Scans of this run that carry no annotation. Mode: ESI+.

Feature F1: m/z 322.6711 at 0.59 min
84.0430, 0.05
86.0585, 0.62
86.0952, 0.58
116.0681, 0.08
143.0800, 0.09
143.1165, 1.00
158.0929, 0.04
159.0761, 0.08
171.0772, 0.12
171.1139, 0.15
174.1234, 0.04
175.1183, 0.23
238.1204, 0.26
304.1629, 0.04

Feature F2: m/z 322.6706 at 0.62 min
84.0406, 0.13
86.0581, 0.68
86.0955, 0.52
102.0529, 0.10
141.0626, 0.06
143.0785, 0.15
143.1173, 1.00
144.1206, 0.07
158.0924, 0.07
171.1103, 0.14
175.1161, 0.11
227.0977, 0.08
238.1173, 0.32
258.1532, 0.11

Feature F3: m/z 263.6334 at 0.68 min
84.0429, 1.00
84.0781, 0.09
85.0459, 0.09
86.0943, 0.26
90.0544, 0.06
102.0512, 0.11
110.0696, 0.99
111.0723, 0.07
141.0665, 0.09
143.1155, 0.05
169.0557, 0.06
199.1124, 0.13
227.1126, 0.46
228.1175, 0.08

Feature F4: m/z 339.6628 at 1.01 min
86.0574, 0.15
86.0956, 0.10
120.0788, 1.00
143.0818, 0.09
158.0927, 0.05
159.0706, 0.05
171.0753, 0.04
171.1088, 0.15
175.1187, 0.11
177.0997, 0.50
178.1045, 0.08
182.0777, 0.07
187.0720, 0.04
238.1186, 0.11

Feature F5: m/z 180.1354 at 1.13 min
84.0785, 1.00
85.0824, 0.15
86.0943, 0.14
88.9513, 0.07
90.9466, 0.06
102.1105, 0.06
129.0879, 0.10
130.0825, 0.09
137.0717, 0.06
137.9175, 0.07
143.0206, 0.07
147.1145, 0.08
148.0714, 0.07
163.0874, 0.07

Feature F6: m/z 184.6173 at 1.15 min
82.0491, 0.04
83.0583, 0.08
86.0950, 0.23
87.0954, 0.04
89.9289, 0.05
110.0693, 1.00
111.0728, 0.06
117.0087, 0.05
119.0683, 0.14
121.0441, 0.04
129.1016, 0.06
138.0614, 0.07
140.0466, 0.05
156.0725, 0.10

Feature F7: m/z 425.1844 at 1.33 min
110.0706, 0.16
120.0624, 0.08
120.0804, 0.24
130.0489, 0.10
136.0753, 0.32
165.0762, 0.16
190.0589, 0.10
235.0831, 0.34
264.1172, 0.08
282.1421, 0.08
314.1626, 0.15
343.6534, 0.23
423.1452, 0.09
425.1847, 1.00

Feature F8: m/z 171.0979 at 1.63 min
84.9579, 0.15
86.0930, 0.08
98.0568, 0.08
107.0825, 0.05
130.0042, 0.06
130.0574, 0.09
130.9545, 0.06
150.0156, 0.10
171.0966, 1.00

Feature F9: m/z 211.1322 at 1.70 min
86.0941, 0.38
98.0608, 0.34
112.0844, 0.31
120.0792, 1.00
128.0885, 0.20
143.9966, 0.22
152.0429, 0.20
154.0730, 0.29
167.0827, 0.31
169.0995, 0.21
171.9902, 0.23
175.1198, 0.35
183.1528, 0.19
185.0782, 0.23

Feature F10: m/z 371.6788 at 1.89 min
76.0369, 0.15
91.0535, 0.15
112.0846, 0.13
136.0744, 1.00
137.0759, 0.11
140.1033, 0.10
157.1057, 0.13
157.1306, 0.13
185.1264, 0.88
186.1320, 0.29
252.1350, 0.12
275.1503, 0.20
292.1819, 0.17
320.1721, 0.17

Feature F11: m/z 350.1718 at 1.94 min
120.0741, 0.20
124.0386, 0.14
129.1031, 0.30
136.0714, 0.19
143.1167, 1.00
144.1231, 0.23
171.1230, 0.25
185.0918, 0.68
185.1279, 0.19
237.1007, 0.17
247.0356, 0.14
253.1201, 0.28
283.1318, 0.14
305.1057, 0.42

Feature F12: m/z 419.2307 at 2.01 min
86.0932, 0.23
127.0847, 0.56
143.0811, 0.16
155.0814, 0.50
187.1036, 1.00
187.1292, 0.16
188.1108, 0.17
197.1025, 0.56
214.1284, 0.19
227.1372, 0.16
244.1272, 0.63
275.1342, 0.18
312.1810, 0.19
334.1942, 0.15

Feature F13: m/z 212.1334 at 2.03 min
84.0783, 0.74
86.0941, 0.26
103.0644, 0.22
114.0858, 0.25
119.0475, 0.44
129.0873, 0.15
129.1005, 0.21
136.0748, 1.00
137.0828, 0.15
147.0409, 0.24
154.0565, 0.18
183.1458, 0.16
185.1682, 0.16
193.1426, 0.18

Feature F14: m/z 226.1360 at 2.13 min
82.0653, 0.02
86.0950, 0.08
91.0514, 0.03
119.0473, 0.09
120.0786, 0.03
125.0708, 0.36
132.1017, 0.02
136.0751, 0.23
137.0805, 0.03
143.0827, 0.03
153.1009, 0.08
181.0960, 1.00
185.1273, 0.08
212.1219, 0.02

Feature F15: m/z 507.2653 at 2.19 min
84.0795, 0.14
110.0699, 0.51
111.0716, 0.04
120.0784, 0.04
129.1002, 0.13
130.0848, 0.04
147.1121, 0.06
226.1538, 0.05
244.1654, 0.33
245.1668, 0.04
266.1610, 0.07
377.1938, 0.05
395.2043, 0.04
507.2640, 1.00

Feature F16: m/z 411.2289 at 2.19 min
86.0949, 1.00
112.0859, 0.16
115.0841, 0.11
120.0777, 0.11
129.0992, 0.13
136.0736, 0.34
185.0925, 0.09
185.1635, 0.97
203.1016, 0.32
213.1590, 0.25
227.1113, 0.37
244.1403, 0.12
338.8484, 0.10
361.6934, 0.15

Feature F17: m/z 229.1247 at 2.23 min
84.0784, 0.49
86.0954, 0.21
87.1014, 0.06
91.0516, 0.18
119.0476, 0.36
120.0490, 0.07
120.0791, 0.11
125.0695, 0.12
129.0999, 0.25
136.0739, 1.00
147.0424, 0.32
156.0789, 0.07
166.0824, 0.12
181.0984, 0.23

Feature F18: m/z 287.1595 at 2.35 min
84.0784, 0.08
86.0955, 0.20
110.0692, 0.12
112.0860, 0.20
116.0688, 1.00
120.0797, 0.25
127.0843, 0.22
142.0964, 0.42
155.0793, 0.13
156.0901, 0.08
169.1075, 0.18
186.1339, 0.27
197.1023, 0.11
214.1280, 0.81

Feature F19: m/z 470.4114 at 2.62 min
86.1205, 0.15
120.1128, 0.05
127.1231, 0.17
155.1254, 0.15
169.1817, 0.05
229.2210, 1.00
230.2243, 0.13
342.3038, 0.15
342.8010, 0.06
356.3034, 0.10
390.8441, 0.09
404.8435, 0.16
405.3443, 0.06
410.3687, 0.06

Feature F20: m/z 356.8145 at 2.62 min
86.1205, 0.35
120.1149, 0.15
141.1419, 0.16
153.1449, 0.33
155.1497, 0.38
169.1523, 0.15
181.1493, 0.17
197.1596, 0.15
199.2406, 0.27
212.2113, 0.14
227.2417, 0.18
229.2205, 1.00
230.2267, 0.12
240.2155, 0.40

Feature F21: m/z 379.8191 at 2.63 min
84.0679, 0.23
102.0837, 0.59
118.1192, 1.00
120.1146, 0.48
143.1588, 0.70
171.1616, 0.56
199.1658, 0.35
217.1968, 0.95
227.1683, 0.61
229.1848, 0.36
245.1989, 0.90
268.2427, 0.56
326.2675, 0.21
344.2821, 0.88

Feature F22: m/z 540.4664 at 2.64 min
86.1202, 0.27
141.1408, 0.09
155.1621, 0.12
183.1659, 0.09
183.2020, 0.13
195.1692, 0.07
200.1967, 0.49
211.2052, 0.09
215.2011, 1.00
216.2052, 0.14
228.2000, 0.18
229.2176, 0.11
308.2848, 0.09
417.8630, 0.09

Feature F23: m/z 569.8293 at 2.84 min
86.0952, 0.76
120.0790, 0.88
132.0969, 0.40
171.1484, 0.47
183.1493, 0.31
199.1412, 0.48
217.1325, 0.43
227.1019, 0.40
229.1518, 0.50
230.1128, 0.63
245.1136, 1.00
342.1794, 0.38
358.1976, 0.85
455.2636, 0.43

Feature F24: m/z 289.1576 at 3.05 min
80.9508, 0.12
86.9812, 0.11
130.0698, 0.20
133.0994, 0.10
140.1128, 0.12
146.0585, 0.13
186.1128, 0.11
213.1150, 0.11
265.1163, 0.13
268.1509, 0.12
272.1334, 0.21
276.1244, 0.20
278.1810, 0.13
289.1601, 1.00

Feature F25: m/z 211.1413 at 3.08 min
86.0946, 0.13
98.0618, 0.11
102.9641, 0.05
114.0911, 0.05
119.0844, 0.05
125.9845, 0.05
139.1092, 0.05
144.0039, 0.07
150.0572, 0.07
151.1152, 0.05
153.0643, 0.05
183.1479, 0.12
195.1272, 0.06
211.1439, 1.00

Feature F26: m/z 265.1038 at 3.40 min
95.0850, 0.08
155.0534, 0.08
158.0698, 0.06
173.0947, 0.06
183.0698, 0.07
200.1109, 0.16
206.1095, 0.07
215.1169, 0.30
223.9980, 0.07
224.1272, 0.07
233.1304, 0.24
242.1350, 0.26
251.1371, 0.15
265.1040, 1.00

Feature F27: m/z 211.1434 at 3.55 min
86.0961, 0.22
98.0590, 0.07
102.9683, 0.10
114.0908, 0.09
122.0951, 0.13
145.0765, 0.08
154.0757, 0.18
166.1206, 0.08
183.1467, 0.26
188.0130, 0.09
194.1108, 0.12
211.1404, 1.00

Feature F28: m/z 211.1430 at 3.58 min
86.0964, 0.17
98.0599, 0.07
113.9587, 0.07
138.1267, 0.06
140.1440, 0.07
149.1068, 0.07
153.0466, 0.07
166.9453, 0.11
170.1154, 0.07
172.9660, 0.07
177.0497, 0.08
183.1534, 0.14
206.9817, 0.06
211.1395, 1.00

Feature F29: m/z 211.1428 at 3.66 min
83.0855, 0.10
97.0243, 0.08
98.0531, 0.13
109.1051, 0.16
130.9635, 0.10
133.9590, 0.09
149.1307, 0.10
151.1514, 0.30
153.0894, 0.13
177.1203, 0.16
183.9807, 0.10
184.1480, 0.11
195.1373, 0.18
211.1462, 1.00

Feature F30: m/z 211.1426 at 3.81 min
86.0947, 0.13
98.0609, 0.04
99.0507, 0.06
114.0833, 0.11
127.0680, 0.05
149.1207, 0.04
153.0610, 0.04
154.0721, 0.06
162.0718, 0.05
168.0559, 0.06
176.9738, 0.04
183.1498, 0.08
195.1362, 0.05
211.1414, 1.00

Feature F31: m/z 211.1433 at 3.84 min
86.0932, 0.23
98.0602, 0.30
143.0194, 0.13
149.0090, 0.15
155.0717, 0.10
168.1278, 0.08
183.0509, 0.13
183.1508, 0.17
185.1726, 0.12
186.9626, 0.13
189.0386, 0.06
196.0580, 0.07
207.1024, 0.11
211.1455, 1.00

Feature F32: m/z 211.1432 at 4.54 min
86.0937, 0.30
98.0592, 1.00
138.0201, 0.33
138.1191, 0.41
140.1354, 0.46
153.1036, 0.28
154.0810, 0.54
155.1554, 0.54
165.9539, 0.35
168.1380, 0.30
170.0621, 0.36
177.0472, 0.45
183.1526, 0.94
206.0470, 0.38

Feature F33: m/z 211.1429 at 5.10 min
86.0928, 0.23
88.9467, 0.09
93.0707, 0.06
98.0465, 0.12
114.0808, 0.06
115.9553, 0.05
138.1263, 0.07
164.1057, 0.12
181.1183, 0.10
183.1500, 0.18
193.0751, 0.11
211.1412, 1.00

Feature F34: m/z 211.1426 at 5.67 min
86.0953, 0.12
98.9803, 0.13
164.0068, 0.08
166.1279, 0.11
168.8617, 0.09
184.9662, 0.13
186.9249, 0.10
211.1411, 1.00

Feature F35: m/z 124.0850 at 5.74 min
83.0561, 0.12
106.0742, 0.27
109.0366, 0.09
124.0860, 1.00

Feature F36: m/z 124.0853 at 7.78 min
83.0650, 0.04
102.9516, 0.02
107.0597, 0.02
124.0855, 1.00

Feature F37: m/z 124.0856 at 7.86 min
83.0593, 0.03
106.0617, 0.03
116.9701, 0.02
124.0849, 1.00

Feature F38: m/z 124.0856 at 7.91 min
83.0635, 0.07
107.0613, 0.04
116.9706, 0.04
124.0855, 1.00

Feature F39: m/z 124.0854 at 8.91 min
83.0570, 0.02
84.0802, 0.02
106.0712, 0.01
107.0646, 0.01
115.9620, 0.01
124.0853, 1.00

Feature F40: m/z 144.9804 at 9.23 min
121.9667, 1.00
123.9630, 0.13
131.9588, 0.12
144.9843, 0.09

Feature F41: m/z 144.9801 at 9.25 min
103.9526, 0.05
121.9648, 1.00
122.9670, 0.13
123.9626, 0.16
131.9613, 0.27

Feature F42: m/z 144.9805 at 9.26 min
104.9388, 0.04
118.0598, 0.02
121.9649, 1.00
131.9614, 0.13
144.9787, 0.20

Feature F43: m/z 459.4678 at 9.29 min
122.0840, 0.02
135.0869, 0.09
179.1377, 0.03
198.2177, 0.03
201.8709, 0.02
248.1666, 0.02
263.2437, 0.03
277.2611, 0.13
278.2639, 0.04
278.2899, 0.02
302.2737, 0.03
305.2942, 0.05
333.1376, 0.03
459.4668, 1.00

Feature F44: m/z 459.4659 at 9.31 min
120.0740, 0.02
135.0899, 0.05
148.1095, 0.02
191.1622, 0.02
192.8906, 0.02
231.0185, 0.02
246.2148, 0.02
247.2099, 0.02
262.2455, 0.05
277.2634, 0.17
305.2956, 0.02
306.2966, 0.03
444.4499, 0.03
459.4670, 1.00

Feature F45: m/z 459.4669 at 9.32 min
80.9517, 0.03
121.0706, 0.03
122.0783, 0.03
135.0915, 0.05
234.2059, 0.04
277.2652, 0.16
278.2683, 0.04
289.3283, 0.03
305.2936, 0.04
331.3098, 0.02
444.4493, 0.04
445.4466, 0.03
457.2917, 0.03
459.4660, 1.00

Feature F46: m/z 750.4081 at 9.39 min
147.1136, 0.04
191.1447, 0.04
219.0911, 0.08
299.0252, 0.06
331.1500, 0.05
471.1464, 0.05
653.3096, 0.05
693.3467, 0.12
694.3441, 0.04
695.3487, 0.05
709.3821, 1.00
710.3840, 0.47
711.3813, 0.38
712.3802, 0.15

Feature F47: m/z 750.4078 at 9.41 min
219.0901, 0.07
271.0712, 0.03
331.1459, 0.07
387.2098, 0.03
471.1483, 0.05
472.1534, 0.03
693.3480, 0.14
694.3510, 0.04
695.3627, 0.05
709.3796, 1.00
710.3832, 0.45
711.3787, 0.43
712.3782, 0.13
713.3887, 0.04

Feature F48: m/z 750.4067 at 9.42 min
175.1105, 0.06
219.0944, 0.11
317.0357, 0.05
331.1446, 0.05
471.1504, 0.04
653.3171, 0.04
693.3464, 0.09
694.3494, 0.06
695.3520, 0.08
709.3802, 1.00
710.3826, 0.44
711.3817, 0.34
712.3814, 0.11
750.3989, 0.04

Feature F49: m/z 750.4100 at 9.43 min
219.0939, 0.11
299.0224, 0.05
317.0318, 0.07
319.0343, 0.04
331.1482, 0.09
333.0690, 0.04
653.3201, 0.06
693.3463, 0.14
694.3541, 0.08
695.3481, 0.05
709.3796, 1.00
710.3853, 0.54
711.3797, 0.42
712.3851, 0.15

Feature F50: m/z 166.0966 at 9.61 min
83.0667, 0.37
120.0800, 0.45
123.0879, 0.19
124.0824, 0.55
137.0912, 0.36
148.0865, 0.31
149.0628, 0.19
162.1016, 0.29
163.1046, 0.18
166.0941, 1.00

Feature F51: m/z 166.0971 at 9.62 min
83.0649, 0.48
86.0595, 0.25
120.0756, 0.41
124.0850, 0.45
125.0827, 0.41
126.0667, 0.37
127.0554, 0.25
166.0948, 1.00

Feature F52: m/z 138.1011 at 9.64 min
79.0182, 0.10
93.0501, 0.07
95.0809, 0.18
97.0770, 0.15
98.0540, 0.12
120.0481, 0.12
121.0695, 0.05
122.0695, 0.07
138.1011, 1.00

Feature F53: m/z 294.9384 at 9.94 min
90.9767, 0.89
91.0523, 0.12
98.0593, 0.12
99.1176, 0.10
111.1180, 0.09
125.0753, 0.14
147.0696, 0.10
158.9633, 1.00
212.1423, 0.14
226.9414, 0.19
237.0718, 0.14
254.2772, 0.10
280.1200, 0.11
285.2988, 0.09

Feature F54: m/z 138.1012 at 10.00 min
81.0569, 0.07
95.0593, 0.03
96.0632, 0.07
97.0751, 0.25
98.0712, 0.16
99.0703, 0.05
109.0594, 0.06
110.0664, 0.06
121.0736, 0.16
123.0777, 0.19
124.0679, 0.04
128.0571, 0.04
138.1015, 1.00

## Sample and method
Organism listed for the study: Homo sapiens
Instrument: maXis
Extract: SPE, 100% methanol elution
Medium: brain heart infusion broth
Method: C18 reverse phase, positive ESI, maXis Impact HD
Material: culture supernatant
Setting: anaerobic
Strain: Megasphaera micronuciformis DNF00954
Study: HMP cultures full set
Accession: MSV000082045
